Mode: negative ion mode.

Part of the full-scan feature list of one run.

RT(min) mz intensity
8.76 100.936 4.4e1
8.76 262.866 1.6e1
8.76 178.984 1.4e1
8.77 145.935 2.5e1
8.77 173.930 9.1e0
8.77 576.137 7.1e0
8.78 114.934 9.1e0
8.79 134.991 1.6e1
8.79 162.984 1.2e1
8.79 189.870 5.1e0
8.79 174.886 1.9e1
8.80 145.931 2.5e1
8.80 218.872 1.4e1
8.81 183.017 1.3e1
8.81 187.858 1.1e1
8.82 143.992 6.1e0
8.82 127.941 5.3e0
8.83 137.011 3.7e1
8.83 146.941 2.4e1
8.83 174.879 1.9e1
8.84 165.909 7.3e0
8.85 173.935 5.1e0
8.85 134.903 1.1e1
8.85 136.902 6.1e0
8.86 190.933 1.4e1
8.86 127.874 7.1e0
8.87 162.988 1.8e1
8.87 112.987 8.1e0
8.88 134.995 1.3e1
8.88 142.937 5.1e0
8.89 172.868 1.4e1
8.90 368.982 5.1e0
8.90 178.983 1.2e1
8.90 112.987 8.1e0
8.91 262.860 1.2e1
8.91 188.854 7.1e0
8.93 103.920 1.5e1
8.96 647.023 4.2e1
8.96 556.028 3.8e1
8.96 657.037 1.6e1
8.96 178.986 1.1e1
8.96 870.268 2.1e1
8.96 134.894 1.2e1
8.96 485.094 8.1e0
8.97 486.103 1.3e1
8.97 187.861 5.1e0
8.98 511.101 3.8e1
8.98 102.954 3.1e1
8.98 556.018 2.7e1
8.98 648.023 1.7e1
8.98 580.073 1.6e1
8.99 134.988 9.3e0
8.99 118.936 9.1e0
8.99 173.935 6.8e0
9.00 206.978 2.7e1
9.00 173.879 1.4e1
9.00 585.009 1.2e1
9.01 102.950 3.2e1
9.01 118.993 1.1e1
9.01 630.038 1.3e1
9.02 114.938 1.5e1
9.02 680.011 9.1e0
9.03 117.932 3.0e1
9.03 162.987 2.1e1
9.03 502.100 1.5e1
9.03 580.088 1.5e1
9.04 101.942 9.1e0
9.05 104.930 5.1e0
9.06 137.011 3.8e1
9.07 678.025 1.3e1
9.07 103.920 1.3e1
9.07 135.902 7.1e0
9.07 221.159 3.1e1
9.08 190.928 9.1e0
9.08 160.915 5.1e0
9.09 206.978 2.7e1
9.09 178.982 1.4e1
9.09 112.990 1.1e1
9.10 103.924 1.7e1
9.10 199.864 1.2e1
9.10 262.869 1.2e1
9.10 118.931 1.1e1
9.10 272.794 9.1e0
9.10 393.108 7.1e0
9.11 236.110 5.1e1
9.11 146.884 5.1e0
9.12 118.937 7.1e0
9.12 137.012 4.1e1
9.12 127.931 6.9e0
9.12 536.050 6.9e0
9.13 218.875 1.4e1
9.14 648.038 1.2e1
9.14 172.868 1.1e1
9.14 187.857 7.1e0
9.14 352.856 7.1e0
9.15 101.948 1.0e1
9.16 531.101 6.3e1
9.16 676.018 1.2e1
9.16 173.935 7.1e0
9.16 637.016 6.1e0
9.17 103.927 1.8e1
9.17 870.251 6.1e0
9.18 118.932 1.5e1
9.18 134.989 1.3e1
9.18 272.800 1.1e1
9.19 125.930 2.3e1
9.19 532.093 1.6e1
9.19 557.021 1.3e1
9.19 143.996 7.2e0
9.19 135.904 6.1e0
9.22 647.025 2.6e1
9.22 145.933 2.5e1
9.22 165.912 6.1e0
9.23 134.993 1.5e1
9.23 183.017 9.1e0
9.23 217.862 1.0e1
9.24 125.933 2.3e1
9.24 794.961 5.1e0
9.26 144.925 3.2e1
9.26 262.859 9.7e0
9.26 618.061 9.1e0
9.26 792.964 7.1e0
9.27 178.986 1.3e1
9.27 127.875 6.6e0
9.29 117.932 3.1e1
9.29 162.985 1.6e1
9.29 144.928 3.4e1
9.29 112.989 7.1e0
9.31 174.877 1.2e1
9.32 102.953 3.4e1
9.32 103.923 2.0e1
9.33 236.114 3.0e1
9.33 126.937 9.0e0
9.34 531.092 6.0e1
9.34 235.928 7.3e0
9.34 143.988 7.2e0
9.34 511.099 2.5e1
9.36 585.004 8.1e0
9.37 173.875 2.1e1
9.37 190.936 1.4e1
9.37 118.933 1.4e1
9.37 200.865 1.2e1
9.37 128.927 5.1e0
9.38 145.937 2.3e1
9.39 293.181 2.0e1
9.39 136.894 7.6e0
9.40 236.109 2.8e1
9.40 146.939 2.1e1
9.40 272.795 1.5e1
9.40 134.990 1.2e1
9.40 118.927 1.1e1
9.41 206.976 2.3e1
9.41 183.018 1.1e1
9.42 123.907 6.7e0
9.44 368.981 4.7e1
9.45 134.902 1.2e1
9.45 352.859 9.1e0
9.45 113.933 8.4e0
9.46 110.953 6.1e0
9.47 236.108 2.7e1
9.47 530.091 1.4e1
9.48 293.180 1.8e1
9.48 103.922 1.4e1
9.48 135.909 9.1e0
9.48 142.946 5.1e0
9.49 137.014 3.4e1
9.49 206.976 2.6e1
9.49 154.942 9.0e0
9.49 128.931 6.1e0
9.50 145.933 2.2e1
9.50 112.989 8.1e0
9.50 263.874 7.2e0
9.51 174.876 1.6e1
9.56 206.980 2.9e1
9.56 134.898 1.6e1
9.56 168.993 1.3e1
9.57 118.928 1.0e1
9.57 218.988 7.1e0
9.58 173.876 2.3e1
9.58 352.868 1.0e1
9.58 110.948 5.3e0
9.60 134.990 1.6e1
9.60 171.946 5.3e0
9.62 125.932 3.5e1
9.62 206.977 3.2e1
9.62 112.984 8.4e0
9.63 137.011 3.9e1
9.64 103.923 2.2e1
9.64 235.935 8.0e0
9.65 262.860 1.7e1
9.66 134.995 1.3e1
9.67 178.983 1.2e1
9.67 127.878 6.1e0
9.67 110.954 6.1e0
9.67 112.990 1.1e1
9.67 168.994 8.1e0
9.67 469.789 7.1e0
9.68 199.855 1.4e1
9.69 262.865 1.3e1
9.70 101.942 1.7e1
9.70 174.879 1.5e1
9.70 378.791 9.1e0
9.71 102.952 3.2e1
9.71 190.879 5.1e0
9.72 103.926 1.4e1
9.72 200.857 6.7e0
9.73 173.874 1.7e1
9.73 143.990 6.1e0
9.73 183.015 1.2e1
9.73 128.933 7.6e0
9.76 217.872 1.2e1
9.77 368.984 3.6e1
9.77 136.902 7.1e0
9.77 287.790 7.1e0
9.78 134.991 1.3e1
9.78 178.984 9.1e0
9.78 198.877 8.0e0
9.79 100.936 4.8e1
9.79 137.014 2.5e1
9.79 190.931 1.4e1
9.80 118.938 1.2e1
9.81 173.879 2.1e1
9.81 103.923 1.6e1
9.81 172.869 1.4e1
9.81 119.000 8.0e0
9.81 395.242 6.1e0
9.82 101.934 1.3e1
9.82 200.867 1.2e1
9.82 125.875 7.7e0
9.83 102.951 3.6e1
9.83 189.875 7.1e0
9.83 261.859 4.7e0
9.84 134.900 1.5e1
9.84 199.860 1.2e1
9.84 235.923 5.1e0
9.85 145.933 2.0e1
9.85 352.865 7.1e0
9.87 134.995 1.2e1
9.87 249.192 1.2e1
9.87 165.906 5.1e0
9.89 187.860 8.1e0
9.89 187.978 7.6e0
9.90 173.875 2.5e1
9.91 100.936 5.1e1
9.91 137.012 3.1e1
9.91 134.988 1.2e1
9.93 173.933 6.1e0
9.93 126.930 5.1e0
9.94 129.937 7.9e0
9.95 262.861 1.2e1
9.95 118.999 1.1e1
9.96 172.872 1.2e1
9.96 183.018 1.1e1
9.99 216.852 1.0e1
10.00 217.863 1.2e1
10.00 134.992 1.3e1
10.00 154.946 8.1e0
10.02 531.274 8.1e0
10.02 135.900 7.1e0
10.03 125.877 8.1e0
10.03 263.864 7.1e0
10.05 101.951 1.2e1
10.05 183.014 1.1e1
10.05 126.936 7.1e0
10.05 101.938 1.4e1
10.06 173.875 2.0e1
10.06 134.897 1.5e1
10.06 199.862 1.4e1
10.07 118.997 7.1e0
10.08 144.927 3.4e1
10.08 145.934 2.0e1
10.08 114.936 1.6e1
10.09 187.856 1.7e1
10.09 531.291 1.4e1
10.09 110.944 6.1e0
10.11 178.986 1.3e1
10.11 352.867 5.7e0
10.11 102.951 3.4e1
10.11 174.877 2.1e1
10.12 173.933 5.1e0
10.13 117.932 3.8e1
10.13 125.930 3.2e1
10.13 171.875 1.0e1
10.14 144.924 3.0e1
10.14 206.977 2.8e1
10.14 200.864 1.1e1
10.15 675.367 1.9e1
10.16 137.014 2.8e1
10.16 118.995 1.1e1
10.16 188.862 8.6e0
10.17 144.928 3.1e1
10.17 101.944 1.3e1
10.17 135.902 8.1e0
10.18 741.491 7.1e0
10.19 183.021 1.4e1
10.21 137.012 3.8e1
10.21 145.935 2.0e1
10.21 172.871 1.8e1
10.21 113.928 7.4e0
10.22 675.381 1.5e1
10.22 143.995 6.1e0
10.22 118.929 1.3e1
10.23 103.920 1.2e1
10.23 198.869 6.1e0
10.24 190.931 1.4e1
10.24 126.936 9.1e0
10.24 125.880 5.1e0
10.25 117.931 4.0e1
10.25 134.993 1.5e1
10.27 112.987 8.2e0
10.27 741.465 8.1e0
10.27 147.890 6.1e0
10.27 103.923 2.0e1
10.27 127.874 5.1e0
10.27 125.880 5.1e0
10.29 206.978 2.7e1
10.29 173.876 2.0e1
10.30 174.884 1.0e1
10.31 162.987 2.1e1
10.31 114.943 1.7e1
10.31 155.880 8.1e0
10.32 101.937 1.2e1
10.32 741.483 1.1e1
10.33 125.877 7.1e0
10.35 144.927 3.7e1
10.35 675.371 1.3e1
10.35 378.779 8.1e0
10.36 125.933 3.6e1
10.36 144.878 5.1e0
10.38 118.933 1.4e1
10.38 145.931 1.9e1
10.38 171.934 8.1e0
10.39 146.941 2.8e1
10.39 160.915 5.1e0
10.40 199.858 1.6e1
10.40 200.860 1.4e1
10.40 172.868 1.3e1
10.41 135.911 9.1e0
10.42 218.872 1.7e1
10.43 162.987 1.8e1
10.44 183.016 1.3e1
10.44 112.988 1.0e1
10.46 144.930 3.4e1
10.46 173.933 8.1e0
10.47 675.362 1.3e1
10.47 216.854 1.0e1
10.48 174.875 1.5e1
10.48 135.906 6.1e0
10.49 125.931 2.7e1
10.49 134.991 1.9e1
10.49 144.926 3.1e1
10.49 102.954 2.6e1
10.49 183.020 1.3e1
10.49 150.919 5.1e0
10.50 101.933 2.6e1
10.51 134.896 1.4e1
10.52 418.981 2.6e1
10.52 145.934 2.0e1
10.52 218.878 1.2e1
10.52 721.356 1.0e1
10.52 485.280 9.1e0
10.53 190.933 1.1e1
10.55 199.857 1.8e1
10.55 118.927 1.8e1
10.55 187.977 8.1e0
10.56 125.934 3.0e1
10.56 127.873 5.1e0
10.57 235.921 5.1e0
10.60 113.926 6.1e0
10.61 262.862 1.2e1
10.61 217.857 9.1e0
10.61 216.861 9.1e0
10.61 198.872 9.1e0
10.63 112.987 1.2e1
10.65 102.951 3.6e1
10.65 103.925 1.7e1
10.65 183.015 1.0e1
10.65 129.941 7.0e0
10.65 273.797 6.1e0
10.66 173.873 1.8e1
10.66 272.791 1.0e1
10.66 146.941 2.3e1
10.67 134.903 1.6e1
10.67 143.994 7.0e0
10.68 187.987 1.1e1
10.68 168.999 7.1e0
10.68 127.928 5.1e0
10.71 190.930 1.1e1
10.71 112.992 9.1e0
10.71 142.934 8.1e0
10.72 101.938 2.3e1
10.72 217.856 8.1e0
10.72 129.937 6.0e0
10.72 136.895 5.1e0
10.72 110.953 5.1e0
10.75 137.013 3.7e1
10.75 190.935 1.0e1
10.76 217.868 1.1e1
10.76 218.865 1.1e1
10.76 126.939 8.0e0
